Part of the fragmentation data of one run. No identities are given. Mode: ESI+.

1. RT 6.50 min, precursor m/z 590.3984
133.084[100]; 89.059[92]; 177.113[77]; 247.202[67]; 582.877[66]; 175.094[62]; 274.171[56]; 281.144[55]; 418.784[55]; 105.066[54]; 217.146[54]; 333.239[54]; 146.099[52]; 519.325[52]; 330.747[52]; 461.328[51]; 249.098[48]; 301.120[47]; 583.373[47]; 127.149[46]; 519.811[46]; 140.064[46]; 484.153[46]; 518.810[46]; 301.150[45]; 317.696[45]; 335.274[45]; 85.105[43]

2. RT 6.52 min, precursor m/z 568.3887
177.111[100]; 133.081[81]; 559.877[70]; 227.195[65]; 395.164[48]; 227.213[46]; 511.361[46]; 568.381[46]; 247.210[45]; 296.187[44]; 356.070[43]; 169.111[42]; 298.157[42]; 563.340[41]; 121.062[40]; 217.161[40]; 535.319[40]; 89.058[39]; 218.102[39]; 553.391[39]; 159.102[38]; 225.128[38]; 243.144[38]; 86.104[37]; 295.032[37]; 291.230[37]; 386.223[37]; 475.154[37]

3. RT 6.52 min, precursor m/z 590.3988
133.089[100]; 287.173[72]; 582.399[70]; 389.292[62]; 518.828[62]; 590.400[59]; 144.080[56]; 173.124[54]; 166.090[53]; 295.233[53]; 317.215[50]; 588.414[49]; 102.068[48]; 452.313[47]; 306.769[46]; 221.143[45]; 419.302[45]; 327.199[44]; 537.849[44]; 582.875[44]; 374.949[43]; 248.217[43]; 485.270[43]; 572.321[43]; 297.238[42]; 121.062[41]; 203.137[41]; 317.190[41]

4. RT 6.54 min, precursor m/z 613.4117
577.372[100]; 299.195[87]; 407.306[75]; 604.902[64]; 193.123[57]; 146.101[55]; 283.218[55]; 227.197[54]; 426.336[54]; 449.240[54]; 603.880[54]; 109.110[53]; 301.279[53]; 596.373[53]; 173.072[52]; 608.387[52]; 469.340[50]; 595.409[50]; 177.107[48]; 389.276[48]; 407.264[48]; 604.386[48]; 261.186[47]; 149.091[46]; 376.213[45]; 107.083[44]; 526.362[44]; 171.111[44]

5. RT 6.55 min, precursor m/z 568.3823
133.077[100]; 285.236[59]; 481.323[58]; 257.236[54]; 199.120[53]; 355.777[52]; 475.302[52]; 565.335[50]; 426.907[50]; 499.264[50]; 561.868[49]; 391.330[47]; 147.112[46]; 142.088[45]; 140.071[44]; 272.194[44]; 162.097[43]; 121.066[42]; 131.087[42]; 485.348[42]; 107.080[41]; 147.086[41]; 203.137[41]; 153.907[40]; 371.152[40]; 485.418[40]; 465.210[39]; 507.009[39]

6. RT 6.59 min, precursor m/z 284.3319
284.331[100]; 107.089[35]; 153.044[20]; 83.087[18]; 199.164[16]; 199.187[16]; 97.107[16]; 139.146[16]; 265.894[15]; 95.078[15]; 91.050[15]; 209.191[15]; 111.075[14]; 119.103[13]; 205.977[13]; 265.261[13]; 126.098[12]; 113.129[12]; 179.131[11]; 267.153[11]; 267.211[10]; 111.125[10]; 228.111[9]; 244.923[9]; 266.254[9]; 164.072[8]; 244.190[6]; 200.834[4]

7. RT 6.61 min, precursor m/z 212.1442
212.146[100]; 150.061[45]; 195.125[43]; 133.101[41]; 109.108[40]; 169.087[39]; 192.954[38]; 95.087[32]; 153.160[30]; 151.100[28]; 150.866[24]

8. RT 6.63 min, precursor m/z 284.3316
284.331[100]; 265.260[9]; 247.253[9]; 239.251[8]; 77.002[8]; 111.119[7]; 85.102[7]; 199.178[7]; 149.130[7]; 83.085[7]; 107.087[6]; 125.095[6]; 153.128[6]; 282.789[6]; 209.070[6]; 163.146[5]; 239.171[5]; 97.102[5]; 171.136[5]; 142.866[5]; 225.008[3]

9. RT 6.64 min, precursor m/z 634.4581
634.459[100]; 133.084[87]; 340.855[84]; 271.174[69]; 143.065[69]; 334.761[62]; 166.090[61]; 348.937[61]; 431.325[61]; 435.339[60]; 247.200[59]; 355.161[57]; 146.094[56]; 157.097[56]; 618.410[56]; 134.085[55]; 187.115[55]; 209.112[55]; 595.356[54]; 284.930[53]; 353.216[53]; 355.181[53]; 320.231[52]; 143.111[50]; 357.267[50]; 283.251[49]; 379.269[49]; 562.155[49]

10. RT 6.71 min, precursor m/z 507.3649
498.857[100]; 89.058[77]; 499.854[77]; 177.111[74]; 95.050[54]; 308.233[53]; 113.129[52]; 243.156[51]; 189.116[50]; 133.083[48]; 295.693[46]; 145.106[45]; 149.135[44]; 287.681[44]; 134.091[43]; 375.214[43]; 498.495[43]; 261.211[42]; 406.725[42]; 248.207[40]; 221.134[39]; 307.162[39]; 424.138[39]; 500.334[39]; 227.169[38]; 504.300[38]; 213.218[36]; 317.693[36]

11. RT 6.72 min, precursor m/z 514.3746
505.867[100]; 508.330[82]; 89.060[74]; 511.360[62]; 253.130[45]; 274.178[45]; 297.241[44]; 484.354[44]; 87.040[40]; 199.128[40]; 252.166[39]; 243.144[39]; 417.227[39]; 506.370[38]; 407.764[38]; 147.127[37]; 367.252[37]; 133.085[36]; 315.175[36]; 371.240[36]; 419.207[36]; 320.178[36]; 179.107[35]; 270.160[35]; 439.268[35]; 213.047[34]; 318.952[34]; 327.285[33]

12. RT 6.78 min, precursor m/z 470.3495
133.086[100]; 154.092[48]; 362.223[48]; 283.178[46]; 221.140[42]; 321.246[42]; 329.284[42]; 380.230[42]; 462.346[42]; 229.202[41]; 461.840[41]; 173.066[40]; 187.131[40]; 85.100[39]; 355.222[39]; 181.202[39]; 283.235[37]; 384.178[37]; 243.163[37]; 317.686[35]; 464.340[35]; 468.385[35]; 177.104[35]; 435.306[34]; 164.143[34]; 183.104[34]; 90.067[32]; 264.269[32]

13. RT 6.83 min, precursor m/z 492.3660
484.356[100]; 483.850[98]; 395.228[83]; 393.252[70]; 133.086[64]; 384.241[48]; 91.062[46]; 89.061[42]; 107.085[42]; 117.093[42]; 475.857[42]; 188.103[41]; 378.213[41]; 199.092[40]; 440.344[40]; 484.853[40]; 127.125[40]; 393.741[39]; 137.136[38]; 298.178[38]; 102.074[37]; 127.145[37]; 342.767[37]; 113.134[36]; 362.721[36]; 164.095[35]; 231.169[35]; 243.163[35]

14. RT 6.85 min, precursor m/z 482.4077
482.412[100]; 465.385[94]; 466.378[44]; 133.086[38]; 239.150[37]; 283.181[29]; 166.134[28]; 405.880[27]; 99.114[26]; 243.142[24]; 315.288[23]; 327.268[23]; 316.314[23]; 203.152[22]; 184.139[22]; 422.132[22]; 124.084[21]; 127.145[21]; 358.200[21]; 134.093[19]; 230.162[19]; 381.204[19]; 384.745[19]; 393.248[19]; 393.734[19]; 192.105[18]; 465.551[18]; 221.139[18]

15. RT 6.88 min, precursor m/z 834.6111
834.612[100]; 89.058[19]; 133.086[14]; 183.206[12]; 249.189[11]; 231.133[10]; 102.881[10]; 177.109[10]; 265.110[10]; 443.273[10]; 722.368[10]; 485.248[10]; 222.138[10]; 795.367[10]; 682.260[9]; 489.320[9]; 578.114[9]; 233.059[9]; 261.764[9]; 673.352[9]; 760.521[9]; 315.221[8]; 724.368[8]; 787.270[8]; 832.496[8]; 157.081[8]; 178.119[8]; 765.348[8]

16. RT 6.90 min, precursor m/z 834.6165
834.615[100]; 133.091[27]; 513.066[22]; 221.148[19]; 111.114[19]; 817.553[19]; 422.336[17]; 547.263[16]; 451.299[15]; 113.125[15]; 298.913[15]; 497.378[15]; 117.088[14]; 119.045[14]; 183.212[14]; 398.239[14]; 360.869[14]; 209.157[14]; 107.085[13]; 115.079[13]; 327.149[13]; 241.069[13]; 449.296[13]; 636.398[13]; 831.986[13]; 89.061[12]; 178.111[12]; 91.077[12]

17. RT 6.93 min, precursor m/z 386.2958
386.298[100]; 367.386[27]; 128.154[24]; 331.131[23]; 187.026[21]; 218.129[19]; 251.076[18]; 107.070[18]; 309.215[17]; 173.994[17]; 158.957[17]; 384.425[16]; 168.108[16]; 133.081[15]; 219.170[15]; 334.267[15]; 368.835[15]; 307.212[14]; 384.171[13]; 340.365[11]; 327.786[7]; 235.067[5]; 255.207[4]

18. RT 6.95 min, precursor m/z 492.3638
89.063[100]; 492.362[95]; 177.114[82]; 254.156[75]; 353.221[65]; 102.070[59]; 384.239[59]; 392.761[56]; 483.840[55]; 111.123[53]; 158.098[52]; 371.172[52]; 427.211[51]; 133.090[50]; 393.247[50]; 422.982[50]; 97.101[48]; 111.069[48]; 208.123[46]; 299.360[46]; 272.942[43]; 404.720[43]; 114.060[41]; 165.128[40]; 205.188[40]; 355.196[40]; 305.201[40]; 430.410[40]

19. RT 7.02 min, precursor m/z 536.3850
357.335[100]; 111.111[90]; 205.014[90]; 439.260[86]; 527.876[86]; 390.304[79]; 528.864[79]; 428.177[76]; 80.947[74]; 133.087[70]; 89.059[69]; 433.504[67]; 173.074[64]; 476.997[64]; 457.337[61]; 477.353[61]; 437.304[60]; 193.118[58]; 456.818[58]; 528.384[58]; 469.326[57]; 474.335[57]; 177.109[56]; 284.038[56]; 301.979[56]; 327.213[55]; 500.375[52]; 355.263[51]

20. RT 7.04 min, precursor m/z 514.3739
406.748[100]; 177.114[80]; 143.104[66]; 103.044[63]; 310.194[63]; 85.102[60]; 102.066[57]; 89.062[55]; 442.323[55]; 164.855[54]; 183.214[53]; 234.089[53]; 400.984[53]; 505.875[52]; 243.149[51]; 324.275[51]; 457.334[49]; 457.753[48]; 83.085[47]; 170.085[47]; 217.181[47]; 366.258[47]; 97.096[44]; 512.374[44]; 256.172[41]; 415.268[41]; 133.087[40]; 145.091[40]

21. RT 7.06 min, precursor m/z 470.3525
133.087[100]; 461.833[90]; 454.323[72]; 462.828[69]; 183.206[67]; 89.059[66]; 221.142[62]; 462.326[62]; 428.325[50]; 348.287[49]; 306.264[48]; 464.339[47]; 195.125[46]; 439.834[46]; 230.151[46]; 402.263[46]; 271.879[44]; 463.346[44]; 124.082[43]; 371.239[41]; 99.020[41]; 391.283[41]; 102.075[40]; 142.095[40]; 308.198[39]; 192.028[39]; 236.959[39]; 177.119[38]

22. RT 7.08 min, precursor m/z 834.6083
133.084[100]; 177.110[61]; 89.057[44]; 135.093[36]; 190.112[36]; 137.127[35]; 183.222[32]; 133.113[30]; 417.239[30]; 832.498[30]; 134.087[30]; 371.270[30]; 563.334[30]; 776.512[30]; 117.094[30]; 153.052[27]; 300.909[27]; 140.062[27]; 227.127[27]; 97.059[26]; 311.287[26]; 435.360[26]; 618.213[26]; 790.920[26]; 817.586[26]; 819.650[25]; 133.060[25]; 399.127[25]

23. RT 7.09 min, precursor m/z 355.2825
355.280[100]; 331.311[25]; 131.087[21]; 108.089[21]; 305.277[19]; 123.080[18]; 158.964[17]; 227.133[16]; 335.296[15]; 161.091[14]; 125.122[13]; 239.122[13]; 329.356[12]; 175.146[11]; 139.150[10]; 313.286[10]; 349.200[9]; 349.300[8]; 111.054[8]; 189.912[5]; 339.238[4]; 162.094[3]

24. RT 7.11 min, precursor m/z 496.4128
413.312[100]; 479.356[79]; 414.322[63]; 480.397[52]; 378.178[51]; 445.381[48]; 329.205[47]; 213.233[44]; 153.089[42]; 429.165[42]; 478.344[41]; 175.149[40]; 227.131[40]; 159.114[39]; 238.861[39]; 324.189[39]; 283.191[39]; 455.332[39]; 257.239[37]; 236.969[36]; 493.356[36]; 297.163[35]; 244.128[33]; 415.362[33]; 333.130[33]; 479.411[33]; 364.305[31]; 433.326[31]

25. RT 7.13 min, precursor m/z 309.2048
309.205[100]; 240.141[46]; 289.800[44]; 187.142[44]; 275.230[43]; 221.149[42]; 181.047[42]; 173.012[40]; 209.117[40]; 273.080[35]; 307.221[35]; 155.021[34]; 278.179[33]; 205.197[32]; 95.091[31]; 272.178[30]; 267.202[29]; 307.264[29]; 170.965[28]; 170.044[28]; 218.867[25]; 291.885[25]; 112.888[24]; 107.066[22]; 205.106[8]; 139.815[4]

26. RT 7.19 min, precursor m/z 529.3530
509.409[100]; 526.426[95]; 527.438[87]; 177.114[63]; 510.410[52]; 435.367[50]; 271.256[49]; 452.326[44]; 452.399[41]; 486.355[39]; 510.502[38]; 125.093[37]; 221.138[37]; 511.406[37]; 171.115[34]; 519.864[34]; 107.082[33]; 109.100[33]; 143.082[33]; 283.188[33]; 133.088[32]; 317.179[32]; 492.344[32]; 395.355[32]; 273.145[31]; 147.088[31]; 327.223[31]; 328.200[31]

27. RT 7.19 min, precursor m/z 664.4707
664.469[100]; 311.287[62]; 335.230[55]; 239.014[44]; 594.944[42]; 279.922[41]; 314.209[40]; 313.209[40]; 330.313[39]; 215.121[38]; 105.029[37]; 317.208[37]; 563.362[37]; 425.073[36]; 313.248[35]; 441.312[34]; 585.477[34]; 196.135[33]; 337.089[33]; 406.276[33]; 619.445[33]; 227.187[32]; 380.183[32]; 575.249[32]; 601.742[32]; 661.432[32]; 141.089[31]; 479.323[31]

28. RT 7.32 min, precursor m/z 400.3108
246.151[100]; 114.091[97]; 296.303[88]; 334.907[87]; 158.964[76]; 311.309[76]; 276.881[72]; 398.286[72]; 232.040[70]; 167.070[67]; 372.977[60]; 164.098[54]; 353.288[54]; 380.342[51]; 383.337[51]; 284.270[49]; 272.253[48]; 311.277[46]; 324.239[39]; 263.891[22]

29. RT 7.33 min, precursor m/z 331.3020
331.305[100]; 149.061[89]; 151.093[71]; 314.287[51]; 301.189[49]; 149.101[43]; 315.260[43]; 97.042[41]; 117.073[41]; 291.257[39]; 147.115[38]; 107.060[36]; 139.996[36]; 121.066[35]; 295.845[34]; 313.286[33]; 165.110[31]; 243.963[29]; 267.131[28]; 295.236[28]; 109.108[24]; 196.860[24]; 249.176[20]; 212.175[20]; 313.261[20]; 298.253[19]; 95.043[16]; 309.068[16]

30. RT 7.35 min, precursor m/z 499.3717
133.086[100]; 497.358[94]; 491.368[76]; 490.855[73]; 87.042[69]; 177.111[55]; 441.231[46]; 325.110[43]; 305.750[39]; 274.172[37]; 384.331[37]; 499.378[37]; 491.878[36]; 493.449[36]; 199.128[35]; 384.216[35]; 142.081[35]; 233.068[35]; 298.164[35]; 482.829[35]; 232.125[33]; 394.345[33]; 145.125[33]; 175.076[33]; 198.220[33]; 242.188[33]; 277.106[33]; 392.763[33]

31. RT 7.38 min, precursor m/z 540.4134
540.412[100]; 182.131[47]; 133.087[45]; 283.185[43]; 317.187[42]; 233.171[40]; 407.339[37]; 475.302[37]; 209.108[36]; 249.183[36]; 142.100[36]; 426.304[36]; 169.207[34]; 303.193[34]; 177.144[32]; 205.108[32]; 331.196[32]; 406.220[32]; 329.306[32]; 495.407[32]; 256.822[30]; 487.110[30]; 285.286[30]; 337.108[30]; 364.218[30]; 455.286[30]; 507.369[30]; 167.114[28]

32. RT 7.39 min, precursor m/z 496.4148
452.385[100]; 158.969[93]; 479.341[84]; 135.118[78]; 233.232[78]; 479.401[76]; 287.252[73]; 367.284[73]; 195.134[66]; 469.370[65]; 422.242[64]; 451.362[64]; 291.230[63]; 494.279[63]; 79.969[61]; 111.109[60]; 159.067[60]; 195.076[60]; 89.057[57]; 177.131[55]; 231.121[55]; 139.096[54]; 223.161[54]; 338.266[53]; 354.305[52]; 171.124[51]; 205.031[51]; 430.319[49]

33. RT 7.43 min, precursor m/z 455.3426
453.353[100]; 133.099[80]; 418.312[68]; 158.969[63]; 145.048[61]; 231.169[59]; 408.354[57]; 254.149[55]; 396.795[55]; 189.160[54]; 261.105[54]; 340.722[53]; 340.695[52]; 317.711[51]; 307.159[50]; 299.256[49]; 261.266[48]; 276.834[48]; 417.325[48]; 190.167[47]; 439.339[47]; 453.314[46]; 307.218[45]; 217.164[44]; 453.398[44]; 177.128[38]; 278.103[38]; 299.226[37]

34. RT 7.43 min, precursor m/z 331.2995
149.059[100]; 313.274[81]; 105.035[76]; 239.236[73]; 95.018[62]; 97.047[59]; 78.005[58]; 126.093[55]; 275.258[55]; 150.061[53]; 191.180[50]; 257.239[49]; 201.175[46]; 250.210[45]; 135.081[44]; 314.262[44]; 147.078[43]; 111.083[40]; 244.146[40]; 259.252[39]; 314.287[38]; 239.285[37]; 112.119[30]; 296.193[29]; 145.103[28]

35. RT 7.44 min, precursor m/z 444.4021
444.408[100]; 312.298[76]; 311.296[32]; 133.090[29]; 125.029[24]; 135.005[23]; 127.147[22]; 183.209[21]; 199.091[20]; 317.233[20]; 135.088[20]; 283.268[20]; 315.271[20]; 413.779[20]; 175.102[19]; 229.139[19]; 262.949[19]; 425.323[18]; 135.047[18]; 396.946[17]; 248.242[17]; 257.208[17]; 359.024[16]; 184.119[16]; 313.279[16]; 416.834[16]; 328.188[15]; 311.341[14]

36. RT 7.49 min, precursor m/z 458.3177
361.330[100]; 362.338[75]; 151.097[51]; 154.166[35]; 125.135[32]; 425.348[32]; 211.240[31]; 253.108[31]; 245.223[30]; 167.070[29]; 107.093[27]; 283.245[27]; 95.083[27]; 437.129[27]; 107.070[26]; 227.170[26]; 257.185[26]; 123.052[25]; 149.131[25]; 241.195[25]; 354.335[25]; 379.401[24]; 325.163[23]; 379.350[23]; 121.099[22]; 444.362[22]; 433.306[21]; 137.132[21]

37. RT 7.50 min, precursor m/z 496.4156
479.390[100]; 496.422[80]; 163.126[52]; 123.122[48]; 222.063[48]; 283.192[47]; 480.406[44]; 145.113[43]; 352.197[43]; 178.169[42]; 177.114[41]; 226.952[41]; 319.993[41]; 301.192[40]; 315.182[40]; 480.350[40]; 127.116[39]; 327.206[39]; 442.356[39]; 134.099[38]; 235.212[38]; 451.336[38]; 284.169[37]; 133.083[36]; 107.084[35]; 239.156[35]; 371.159[34]; 481.388[33]

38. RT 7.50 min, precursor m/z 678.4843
678.487[100]; 319.211[7]; 377.216[6]; 215.153[6]; 192.066[6]; 667.473[5]; 161.124[5]; 485.251[5]; 623.390[5]; 109.064[5]; 335.270[5]; 465.316[5]; 127.104[5]; 197.183[5]; 485.304[5]; 127.147[4]; 187.131[4]; 241.155[4]; 321.232[4]; 354.840[4]; 661.422[4]; 177.130[4]; 613.478[4]; 632.601[4]; 111.083[4]; 90.063[4]; 291.155[4]; 657.455[4]

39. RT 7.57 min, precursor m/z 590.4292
313.266[100]; 276.141[86]; 131.096[85]; 89.060[80]; 588.401[77]; 85.098[75]; 131.071[75]; 529.306[75]; 133.090[70]; 287.197[67]; 564.340[65]; 588.113[65]; 147.112[64]; 334.198[64]; 460.335[63]; 357.764[62]; 536.384[62]; 571.446[61]; 578.874[61]; 177.125[60]; 406.293[60]; 493.410[60]; 246.944[58]; 529.144[58]; 283.161[56]; 283.245[56]; 503.372[54]; 510.450[54]

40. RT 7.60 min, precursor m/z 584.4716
584.480[100]; 133.087[25]; 235.100[25]; 231.172[25]; 567.447[24]; 383.232[23]; 158.966[23]; 190.017[22]; 369.751[22]; 568.441[22]; 566.401[21]; 177.117[21]; 283.161[21]; 179.067[20]; 250.861[20]; 532.372[20]; 581.368[20]; 323.134[20]; 503.300[20]; 579.941[19]; 521.320[18]; 524.439[18]; 281.178[18]; 460.066[18]; 89.056[18]; 159.076[17]; 577.416[17]; 321.923[17]

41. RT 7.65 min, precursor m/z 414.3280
414.331[100]; 380.944[5]; 359.412[4]; 227.829[4]; 304.687[4]; 324.741[4]; 124.002[4]; 171.004[4]; 340.273[4]; 354.657[4]; 155.108[3]; 312.293[3]; 311.291[3]; 395.352[3]; 327.030[3]; 359.288[3]; 92.051[3]; 398.743[3]; 411.780[3]; 412.765[3]; 368.125[3]; 226.954[3]; 331.673[3]; 303.225[3]; 347.865[3]; 411.974[3]; 239.024[3]; 361.322[3]

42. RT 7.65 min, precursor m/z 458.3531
458.358[100]; 258.958[35]; 340.319[33]; 107.085[30]; 189.119[30]; 347.198[30]; 439.364[29]; 340.867[27]; 173.093[27]; 432.247[27]; 215.179[25]; 370.138[25]; 416.343[25]; 155.130[24]; 312.967[23]; 417.143[22]; 427.256[22]; 114.085[21]; 390.254[21]; 333.156[21]; 327.203[20]; 299.240[18]; 456.339[18]; 333.225[17]; 442.326[17]; 455.710[17]; 311.277[17]; 456.521[17]

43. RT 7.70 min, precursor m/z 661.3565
661.354[100]; 541.409[40]; 659.462[31]; 161.106[30]; 311.319[29]; 204.138[28]; 644.447[28]; 243.166[27]; 453.332[26]; 123.120[25]; 428.370[24]; 491.318[24]; 391.200[23]; 521.098[23]; 629.445[23]; 659.395[22]; 111.083[22]; 357.184[22]; 487.259[22]; 615.904[21]; 388.844[20]; 319.204[20]; 418.280[20]; 470.352[20]; 252.880[19]; 427.363[19]; 265.210[19]; 644.561[19]

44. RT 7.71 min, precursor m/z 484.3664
370.744[100]; 484.361[66]; 133.086[51]; 85.109[47]; 111.079[47]; 102.070[46]; 313.762[43]; 209.111[43]; 394.202[43]; 265.159[40]; 340.210[40]; 362.195[40]; 362.225[39]; 221.137[38]; 475.860[38]; 127.111[37]; 371.229[37]; 482.376[36]; 89.063[36]; 195.128[36]; 127.161[35]; 227.062[35]; 334.787[35]; 379.765[35]; 374.718[35]; 476.355[35]; 391.326[32]; 218.922[31]

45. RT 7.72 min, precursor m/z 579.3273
235.001[100]; 579.330[74]; 449.181[68]; 319.053[54]; 262.993[53]; 523.270[43]; 162.979[42]; 237.059[40]; 505.252[40]; 180.985[37]; 244.980[32]; 450.235[32]; 393.112[30]; 75.069[29]; 349.175[27]; 219.003[26]; 253.108[26]; 90.061[25]; 178.121[25]; 188.999[25]; 143.063[24]; 191.002[24]; 279.145[23]; 187.134[23]; 577.361[23]; 170.981[22]; 467.330[22]; 524.272[22]

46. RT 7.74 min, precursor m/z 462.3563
340.206[100]; 102.062[75]; 166.085[71]; 177.117[62]; 348.733[56]; 452.266[56]; 221.134[55]; 265.162[55]; 356.790[54]; 283.241[52]; 351.689[51]; 82.988[50]; 256.975[49]; 133.084[48]; 338.266[48]; 453.993[46]; 462.354[46]; 298.178[45]; 179.134[44]; 95.085[44]; 340.720[43]; 207.100[41]; 447.413[41]; 403.339[40]; 257.112[39]; 299.325[38]; 345.248[38]; 447.325[38]

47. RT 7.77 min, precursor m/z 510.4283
147.118[100]; 493.401[90]; 494.419[63]; 507.371[60]; 285.185[57]; 203.103[56]; 360.166[56]; 111.075[55]; 383.317[55]; 117.055[52]; 165.102[52]; 337.283[52]; 221.148[50]; 495.409[50]; 155.107[50]; 479.336[50]; 183.214[49]; 99.083[48]; 351.217[48]; 207.217[46]; 415.285[46]; 207.180[44]; 212.910[44]; 237.042[44]; 327.191[44]; 95.090[43]; 331.300[43]; 184.886[43]

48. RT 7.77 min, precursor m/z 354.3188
115.057[100]; 241.192[97]; 349.289[88]; 221.021[78]; 131.093[75]; 313.212[71]; 216.936[64]; 338.232[62]; 230.178[61]; 295.280[60]; 314.297[56]; 226.954[51]; 240.033[51]; 349.219[49]; 167.116[44]; 331.303[43]; 239.242[42]; 351.325[40]; 351.779[40]; 331.771[29]; 147.083[21]; 331.981[19]

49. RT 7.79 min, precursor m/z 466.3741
449.379[100]; 466.379[96]; 107.080[81]; 177.111[74]; 246.098[73]; 239.148[67]; 133.087[59]; 227.164[59]; 380.342[48]; 94.065[48]; 450.386[48]; 448.444[45]; 413.379[43]; 90.059[42]; 387.345[42]; 389.206[42]; 219.985[40]; 254.936[40]; 421.344[40]; 258.149[39]; 173.161[38]; 321.289[38]; 184.222[36]; 221.143[36]; 199.002[35]; 211.148[35]; 131.066[34]; 396.345[34]

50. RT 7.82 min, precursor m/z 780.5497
223.092[100]; 249.164[88]; 773.001[83]; 435.323[79]; 227.191[77]; 213.169[76]; 217.155[72]; 778.604[71]; 256.147[70]; 339.126[67]; 461.325[65]; 393.303[64]; 199.176[62]; 459.240[62]; 265.204[61]; 408.303[61]; 657.716[61]; 233.117[58]; 777.528[57]; 648.475[56]; 221.116[55]; 332.239[55]; 393.974[55]; 451.346[55]; 243.148[54]; 176.834[52]; 376.325[52]; 706.423[52]

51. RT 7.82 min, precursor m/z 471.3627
471.366[100]; 205.205[37]; 149.096[36]; 357.271[33]; 397.327[30]; 107.085[30]; 123.083[30]; 469.831[30]; 137.008[29]; 469.391[29]; 335.286[28]; 125.098[27]; 123.118[27]; 143.085[26]; 228.902[26]; 379.068[26]; 423.251[25]; 185.116[24]; 312.239[24]; 469.345[24]; 340.834[24]; 95.080[23]; 191.005[23]; 278.916[23]; 437.358[23]; 319.233[22]; 357.237[22]; 449.241[22]

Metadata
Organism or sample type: Homo sapiens
Acquired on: maXis
Sample: clinical group: healthy; method: C18 positive ESI, maXis Q-TOF; treatment: no beauty products; material: skin swab, Foot; time: week 3.5
Data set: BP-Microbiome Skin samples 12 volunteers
